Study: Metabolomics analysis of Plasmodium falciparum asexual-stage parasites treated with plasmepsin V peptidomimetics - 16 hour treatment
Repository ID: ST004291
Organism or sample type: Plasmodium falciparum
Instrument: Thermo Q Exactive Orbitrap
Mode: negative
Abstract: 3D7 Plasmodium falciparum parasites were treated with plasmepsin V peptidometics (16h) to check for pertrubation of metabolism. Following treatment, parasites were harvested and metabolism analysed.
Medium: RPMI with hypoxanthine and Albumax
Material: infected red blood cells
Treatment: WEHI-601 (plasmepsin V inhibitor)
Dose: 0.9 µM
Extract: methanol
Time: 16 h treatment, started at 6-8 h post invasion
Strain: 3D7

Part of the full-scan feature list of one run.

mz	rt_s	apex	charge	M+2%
98.394	220	8.9e4	-	-
92.067	220	8.3e4	-	-
804.482	221	3.3e5	-	-
989.677	221	2.5e5	-	-
826.525	221	2.3e5	-	-
387.185	221	2.3e5	-	-
401.200	221	2.1e5	-	-
373.169	221	2.0e5	-	-
346.222	221	2.0e5	2	-
473.282	222	1.2e5	-	-
717.484	223	3.2e5	-	-
183.012	223	2.7e5	-	-
406.772	223	2.1e5	-	-
913.581	223	2.0e5	-	-
1003.689	223	1.3e5	-	-
647.466	224	3.1e5	-	-
848.512	224	2.8e5	-	-
89.837	224	2.6e5	-	-
488.308	224	2.4e5	-	-
277.144	224	2.3e5	-	-
511.304	224	1.0e5	-	-
719.472	224	1.0e5	-	-
144.981	224	9.0e4	-	-
389.877	224	1.3e5	-	-
286.273	224	1.1e5	-	-
339.327	225	2.3e5	-	-
225.149	225	1.3e5	-	-
91.175	225	8.7e4	-	-
255.088	226	2.5e5	-	-
295.264	226	2.0e5	-	-
661.506	226	1.8e5	-	-
294.921	226	1.1e5	-	-
250.144	226	9.1e4	-	-
740.326	227	3.2e5	-	-
278.221	227	2.0e5	-	-
249.079	227	2.0e5	-	-
618.584	228	3.5e5	-	-
637.506	228	3.4e5	1	-
327.233	228	2.5e5	-	-
299.259	228	2.2e5	-	-
